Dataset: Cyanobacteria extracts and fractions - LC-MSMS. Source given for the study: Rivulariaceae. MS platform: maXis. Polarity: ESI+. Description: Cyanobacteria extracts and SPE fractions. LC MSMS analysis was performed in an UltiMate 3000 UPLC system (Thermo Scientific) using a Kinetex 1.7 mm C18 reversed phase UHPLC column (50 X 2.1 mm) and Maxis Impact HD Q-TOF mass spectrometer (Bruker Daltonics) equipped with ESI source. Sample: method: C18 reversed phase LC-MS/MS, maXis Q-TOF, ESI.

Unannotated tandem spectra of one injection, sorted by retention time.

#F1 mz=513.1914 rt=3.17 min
142.063   9
150.069   100
151.072   9
158.095   16
170.075   17
186.092   12
215.098   9
295.125   9
308.117   47
309.121   12
355.158   11
435.686   13
436.186   10
457.699   8
485.220   11
494.224   22
507.229   33
507.737   10

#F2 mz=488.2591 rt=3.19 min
114.066   25
120.055   10
142.063   38
150.069   100
151.073   10
170.076   52
185.073   14
215.101   29
226.139   13
243.099   12
254.135   11
295.154   19
298.165   23
308.149   31
326.162   18
328.191   12
376.714   23
468.258   12

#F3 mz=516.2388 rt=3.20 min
150.069   74
151.073   7
282.117   5
308.117   41
309.121   8
333.144   8
355.157   11
435.686   11
436.189   5
457.700   9
458.199   5
485.220   7
485.722   5
494.223   14
494.725   9
507.227   22
507.732   9
516.240   100

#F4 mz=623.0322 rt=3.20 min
289.931   4
331.944   8
351.951   6
373.955   4
393.963   15
413.971   10
415.966   11
455.982   14
457.981   4
475.990   14
477.985   31
478.984   4
540.004   77
541.008   10
558.015   24
623.032   100

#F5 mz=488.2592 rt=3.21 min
114.067   26
140.084   29
142.063   36
150.069   100
151.074   15
168.080   14
169.115   8
170.077   36
185.075   11
215.102   24
226.138   12
251.126   9
274.130   18
298.164   13
308.151   16
327.141   9
376.713   12
420.184   9

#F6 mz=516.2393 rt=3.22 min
150.070   79
151.072   10
282.120   8
304.129   7
308.117   58
309.123   11
333.147   8
355.155   6
375.670   7
435.681   14
436.190   10
457.700   8
485.227   8
485.723   9
494.228   13
494.726   9
507.225   29
516.239   100

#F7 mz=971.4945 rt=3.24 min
140.084   28
150.068   19
168.082   45
215.102   19
243.098   45
244.105   10
251.124   97
252.128   14
295.154   18
298.145   8
334.166   16
417.208   58
418.211   14
420.185   100
421.189   23
503.227   27
953.479   25
954.478   12

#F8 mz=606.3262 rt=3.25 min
70.034   13
140.084   93
141.088   12
150.070   54
151.074   12
168.081   100
169.084   20
215.100   27
229.981   10
243.109   11
251.126   13
295.151   18
408.244   14
420.189   22
436.237   16
528.759   19
529.247   15
582.342   11

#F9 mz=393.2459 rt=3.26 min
100.085   79
101.087   5
114.102   11
120.056   4
138.068   28
139.071   4
154.101   25
170.097   48
171.101   3
186.130   9
188.034   100
189.039   17
190.030   5
194.137   3
199.163   3
205.061   11
260.150   5
292.179   4

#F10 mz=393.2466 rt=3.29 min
100.085   100
101.088   6
138.068   23
154.102   29
155.105   3
170.097   56
171.099   4
173.006   3
186.131   11
188.034   99
189.036   17
190.029   4
205.061   19
214.126   3
227.160   2
260.151   6
313.127   3
356.173   4

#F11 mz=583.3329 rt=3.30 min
140.084   100
150.069   79
168.081   87
178.066   22
206.061   10
223.127   11
240.131   10
251.123   13
291.160   11
334.166   17
417.211   12
436.238   9
438.244   10
490.781   11
526.790   22
527.292   17
558.010   16
583.337   10

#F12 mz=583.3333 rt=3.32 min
70.034   11
140.084   100
150.070   76
168.080   63
178.064   15
206.066   9
223.127   8
251.124   15
291.156   14
295.153   10
334.164   13
417.205   9
436.240   17
526.789   15
527.284   9
558.018   12
564.347   10
583.333   9

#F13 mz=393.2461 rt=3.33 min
85.059   6
100.084   100
101.088   20
120.059   5
136.951   5
138.066   25
154.101   21
170.097   59
186.131   10
187.127   6
188.033   81
189.033   13
191.034   5
205.062   21
261.152   5
297.978   8
331.951   7
391.202   9

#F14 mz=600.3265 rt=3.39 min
120.056   15
140.083   75
150.068   100
151.073   10
168.081   81
169.088   13
223.129   11
240.129   15
251.123   8
295.154   13
323.175   9
334.165   28
379.702   17
380.208   9
436.237   18
541.787   10
564.300   10
591.326   8

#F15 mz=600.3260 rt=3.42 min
70.033   14
112.062   12
120.056   11
140.084   85
141.085   13
150.069   100
168.081   87
178.066   11
186.092   10
223.129   12
240.135   10
251.123   17
325.147   12
334.168   17
436.238   18
437.238   11
526.790   21
600.327   13

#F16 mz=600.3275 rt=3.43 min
120.054   17
140.085   63
141.086   18
150.069   72
151.070   10
168.081   100
169.082   8
178.067   13
206.062   21
223.129   13
241.136   9
251.122   16
295.156   9
436.237   17
438.249   9
526.786   26
527.291   15
600.334   14

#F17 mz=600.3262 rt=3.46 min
70.032   13
120.056   10
140.084   100
141.086   15
150.068   52
151.067   8
168.082   45
178.066   23
223.129   12
251.124   11
325.145   11
334.169   10
417.207   10
436.239   14
507.774   11
526.788   20
565.293   9
598.339   9

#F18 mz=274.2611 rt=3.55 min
70.032   4
84.928   3
88.046   5
99.962   2
106.059   9
136.950   4
154.964   2
187.093   3
188.951   2
230.235   3
231.245   2
256.249   17
257.250   4
274.260   100

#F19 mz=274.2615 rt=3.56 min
84.930   5
88.046   8
99.960   4
102.064   5
106.059   15
136.954   5
152.928   2
154.959   2
170.939   2
188.954   4
194.928   3
211.966   2
229.980   2
230.235   3
230.940   3
256.249   18
257.256   2
274.261   100

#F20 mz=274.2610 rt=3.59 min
58.930   3
70.035   5
88.047   8
99.960   6
102.063   6
106.060   11
136.951   9
152.925   3
170.935   4
171.098   2
176.912   2
211.964   2
212.930   3
230.229   2
248.952   2
256.251   12
257.256   2
274.260   100

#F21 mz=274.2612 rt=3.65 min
84.929   5
88.047   13
96.910   2
102.065   3
106.059   9
136.952   12
152.927   2
154.963   7
188.949   3
194.914   2
204.917   2
212.220   4
230.233   4
230.943   3
250.925   2
256.251   25
257.253   5
274.261   100

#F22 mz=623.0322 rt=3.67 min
269.923   4
287.935   4
289.931   6
291.927   4
329.948   4
331.945   10
351.951   6
393.964   19
413.972   13
415.966   12
455.982   18
457.979   6
475.991   20
477.986   34
540.004   86
541.006   11
558.014   28
623.032   100

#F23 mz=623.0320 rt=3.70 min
269.923   4
289.932   5
291.927   4
331.944   10
351.953   7
353.948   4
393.963   17
395.962   4
413.972   12
415.965   12
455.981   17
457.979   5
475.990   18
477.986   31
540.004   83
541.006   8
558.015   27
623.032   100

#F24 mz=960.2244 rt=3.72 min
239.077   5
294.934   6
339.183   59
340.186   19
341.202   24
342.198   6
357.199   18
644.013   100
645.012   19

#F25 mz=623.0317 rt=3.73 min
269.924   4
287.937   4
289.932   7
290.915   4
331.943   9
351.951   8
393.963   20
413.971   12
415.966   12
455.983   18
457.978   6
475.989   19
477.985   36
540.004   86
541.006   8
558.015   29
623.031   100

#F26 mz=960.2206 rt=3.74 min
123.992   4
299.052   5
337.168   5
339.182   69
340.183   15
341.200   49
342.207   9
343.207   5
357.193   15
380.223   5
437.977   4
644.011   100
645.020   21
823.410   5

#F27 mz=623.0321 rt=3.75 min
289.931   5
329.949   4
331.944   10
351.951   6
353.947   4
373.957   4
393.964   19
395.960   4
413.970   11
415.967   12
455.982   15
457.979   5
475.989   18
477.985   32
540.004   83
541.008   10
558.015   26
623.032   100

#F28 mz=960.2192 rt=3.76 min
149.020   4
299.042   4
339.183   64
340.186   23
341.200   31
342.206   8
357.197   13
622.035   5
644.013   100
645.011   12

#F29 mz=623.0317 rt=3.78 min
289.931   4
331.944   7
351.952   7
393.964   17
413.971   9
415.967   10
455.982   15
457.979   4
475.990   18
477.985   28
540.004   74
541.007   9
558.015   22
623.032   100

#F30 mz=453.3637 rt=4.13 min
107.057   2
140.045   7
163.125   3
209.181   3
210.168   100
211.171   17
227.196   17
228.181   5
417.339   3
418.325   4
435.355   4
